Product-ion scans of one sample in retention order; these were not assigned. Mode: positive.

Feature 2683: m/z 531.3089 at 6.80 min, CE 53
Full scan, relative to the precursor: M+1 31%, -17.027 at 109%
55.0548 100
67.0545 71
81.0702 76
91.0546 89
100.9337 79
105.0704 84
117.0435 67

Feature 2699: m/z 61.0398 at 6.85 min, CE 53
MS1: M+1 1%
61.0401 100

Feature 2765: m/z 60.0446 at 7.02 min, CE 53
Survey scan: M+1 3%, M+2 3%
60.0449 100
60.0812 4

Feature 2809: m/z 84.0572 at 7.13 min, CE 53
56.0500 100
74.0967 39
81.0473 22

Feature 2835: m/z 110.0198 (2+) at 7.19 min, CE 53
71.7570 82
141.7334 87
145.9375 100
153.8862 83

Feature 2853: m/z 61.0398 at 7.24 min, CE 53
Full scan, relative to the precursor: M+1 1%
61.0401 100

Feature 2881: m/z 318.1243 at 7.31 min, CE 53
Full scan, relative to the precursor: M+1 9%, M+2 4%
60.0571 28
63.0178 100
81.0341 14
138.0492 25
143.9042 19

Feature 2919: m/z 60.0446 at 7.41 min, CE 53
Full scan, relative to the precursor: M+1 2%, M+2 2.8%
60.0449 100
60.0812 7

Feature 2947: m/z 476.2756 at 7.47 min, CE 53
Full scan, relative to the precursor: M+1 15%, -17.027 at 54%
64.9833 27
66.9703 31
69.0267 28
91.0546 61
98.9846 100
132.8793 31
247.2260 37
371.1597 34
450.8603 33
463.8468 36

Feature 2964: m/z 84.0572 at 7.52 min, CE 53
56.0500 100
57.0703 20
74.0968 44
82.0657 26

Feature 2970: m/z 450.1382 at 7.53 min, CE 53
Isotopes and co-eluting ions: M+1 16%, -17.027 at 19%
81.9130 39
91.9487 44
95.0496 100
107.0494 68
123.0452 51
257.0829 57

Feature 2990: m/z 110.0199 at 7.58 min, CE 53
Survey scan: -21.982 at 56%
56.0558 89
69.0450 100
100.9156 98
102.8550 88

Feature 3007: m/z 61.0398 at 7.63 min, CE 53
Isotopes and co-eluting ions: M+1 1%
61.0401 100

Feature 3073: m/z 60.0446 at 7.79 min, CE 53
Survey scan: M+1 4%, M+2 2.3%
60.0449 100
60.0561 16
60.0813 10

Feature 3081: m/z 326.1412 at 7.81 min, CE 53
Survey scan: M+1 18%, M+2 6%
58.9953 6
59.0434 6
70.0655 7
79.0545 11
91.0546 12
91.9514 12
100.0218 15
105.0702 11
111.0266 9
129.0714 9
131.8279 7
138.8919 7
149.8815 7
164.0530 9
172.8402 7
185.8144 7
204.0865 8
238.1274 20
250.1269 16
264.1425 18
296.1331 23
308.1321 10
326.1432 100

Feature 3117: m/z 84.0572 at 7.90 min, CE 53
56.0499 100
69.8875 17
74.0968 18

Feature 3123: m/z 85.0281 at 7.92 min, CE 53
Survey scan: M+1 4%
57.0339 13
85.0287 100

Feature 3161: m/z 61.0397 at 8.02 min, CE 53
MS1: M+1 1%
61.0401 100

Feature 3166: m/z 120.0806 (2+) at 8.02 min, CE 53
53.0392 6
91.0544 17
91.9478 4
91.9528 7
93.0703 10
95.0495 20
103.0545 85
105.0451 10
105.8488 4
120.0812 100
154.5780 4
176.5875 4

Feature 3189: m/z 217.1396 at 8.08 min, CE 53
57.0524 8
85.0287 34
85.0747 26
98.0779 14
100.0938 7
101.0696 24
111.0815 98
114.0731 8
128.1082 9
129.1051 100
140.0798 7
170.1323 6
176.1142 5
217.1407 39

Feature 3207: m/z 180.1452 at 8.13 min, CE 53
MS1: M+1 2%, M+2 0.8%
55.9348 4
56.9427 20
60.0579 10
72.9375 18
74.0870 27
92.1105 100
103.0851 5
113.9641 12
131.9745 11
133.1372 31
139.1196 5
180.1461 64

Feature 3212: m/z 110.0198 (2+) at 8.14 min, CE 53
67.0422 51
74.2058 37
82.0655 100
84.1134 36
88.9216 34
91.9483 82
138.6725 40
152.4684 41
196.5012 43

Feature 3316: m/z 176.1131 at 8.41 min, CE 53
57.0525 5
85.0746 8
98.0780 11
100.0937 6
101.0696 17
111.0815 61
129.1051 100

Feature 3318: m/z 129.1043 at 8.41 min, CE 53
57.0525 11
83.0588 4
98.0780 22
100.0937 9
101.0696 36
111.0653 13
111.0815 70
129.1051 100

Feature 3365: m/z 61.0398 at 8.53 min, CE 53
61.0401 100
61.0846 4

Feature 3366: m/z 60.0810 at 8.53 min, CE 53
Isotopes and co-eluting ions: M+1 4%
59.0694 1
60.0449 100
60.0813 92

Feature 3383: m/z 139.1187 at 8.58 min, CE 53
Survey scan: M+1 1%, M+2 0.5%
92.1106 100

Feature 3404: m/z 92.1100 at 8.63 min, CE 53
52.0186 5
55.0209 3
56.0128 2
61.0648 4
74.0869 7
85.0753 2
92.1106 100

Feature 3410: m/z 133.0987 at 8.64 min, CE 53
86.0967 23
87.1001 100

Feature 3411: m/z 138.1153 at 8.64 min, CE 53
75.0756 5
91.1073 85
92.1106 100

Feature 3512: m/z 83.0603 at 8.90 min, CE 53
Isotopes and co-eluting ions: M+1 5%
56.0500 100

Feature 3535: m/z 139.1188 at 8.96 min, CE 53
61.0649 8
74.0869 23
92.1106 100

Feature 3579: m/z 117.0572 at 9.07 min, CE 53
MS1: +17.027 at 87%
71.0691 40
72.0808 37
90.0470 45
91.9514 100
117.0581 71

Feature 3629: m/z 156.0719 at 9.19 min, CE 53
60.0571 91
63.0178 100
77.0277 7
78.0675 4
91.0398 7
107.0659 10
109.0637 26
138.0492 19

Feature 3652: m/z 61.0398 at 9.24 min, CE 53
61.0111 76
61.0401 100

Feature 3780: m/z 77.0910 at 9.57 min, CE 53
59.0681 100
60.0570 8
61.0648 42
77.0915 53

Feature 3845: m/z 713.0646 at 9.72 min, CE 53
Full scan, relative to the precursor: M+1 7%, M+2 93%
63.9150 32
91.9485 100
91.9544 75
172.8423 42
296.1720 39
338.0500 45
342.0013 45
584.2635 44

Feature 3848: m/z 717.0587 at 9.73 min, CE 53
70.0981 38
70.9929 36
91.9533 100
249.3149 50
289.0438 48
390.8707 54
396.3144 47

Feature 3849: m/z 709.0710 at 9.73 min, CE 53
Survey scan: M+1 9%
51.8429 54
75.7895 67
96.3950 77
220.5538 74
418.0400 100

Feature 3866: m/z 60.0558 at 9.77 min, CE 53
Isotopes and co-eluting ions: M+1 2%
60.0561 100
60.0811 1

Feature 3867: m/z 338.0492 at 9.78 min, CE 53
92.0961 92
110.0050 89
152.1439 100
166.1377 98

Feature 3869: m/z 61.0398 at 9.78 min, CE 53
51.4202 1
61.0401 100

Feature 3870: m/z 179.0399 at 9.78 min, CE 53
91.9501 100
125.0156 82
136.0223 56
150.8164 25

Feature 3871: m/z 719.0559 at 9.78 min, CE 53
55.6958 57
57.4864 64
72.1188 67
75.4184 73
84.4033 88
86.2566 74
99.4922 85
337.4516 81
426.7934 89
450.5876 100

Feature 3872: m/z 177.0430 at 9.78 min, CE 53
86.7103 52
88.6322 63
89.3406 49
91.9514 100
135.3347 64

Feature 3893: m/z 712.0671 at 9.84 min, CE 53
63.8417 52
111.5528 71
190.5567 74
192.6503 67
195.7390 100
245.2301 72
247.3602 64
256.6424 92
394.5179 67
511.8780 67
533.6864 72

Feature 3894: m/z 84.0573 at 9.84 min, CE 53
50.6799 50
53.3673 43
56.0500 100
62.1553 50
78.6494 46

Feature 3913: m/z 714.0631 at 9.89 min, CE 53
304.0179 79
379.2509 81
444.7770 80
639.4475 100

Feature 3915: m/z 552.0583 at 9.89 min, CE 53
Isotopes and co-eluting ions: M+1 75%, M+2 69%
55.4513 31
55.9782 33
72.1846 32
80.3941 35
91.9527 100
108.6107 39
188.4903 43
364.4755 41

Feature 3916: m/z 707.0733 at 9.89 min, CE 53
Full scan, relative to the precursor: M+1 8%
82.0374 77
91.9483 85
117.1205 91
237.0531 98
249.8169 92
573.5944 100

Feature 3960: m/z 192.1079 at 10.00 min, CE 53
57.0525 5
70.0556 11
98.0781 100
101.0696 41
111.0652 6
114.0731 14
127.0764 25
130.0680 22
145.1000 41
156.0748 6
174.0853 16

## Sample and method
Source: Rattus norvegicus
Mass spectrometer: Thermo Q Exactive Orbitrap
Material: serum
Time: 3 weeks treatment
Dose: 15 mg/kg/day
Health: control (group housed)
Treatment: fluoxetine
Sample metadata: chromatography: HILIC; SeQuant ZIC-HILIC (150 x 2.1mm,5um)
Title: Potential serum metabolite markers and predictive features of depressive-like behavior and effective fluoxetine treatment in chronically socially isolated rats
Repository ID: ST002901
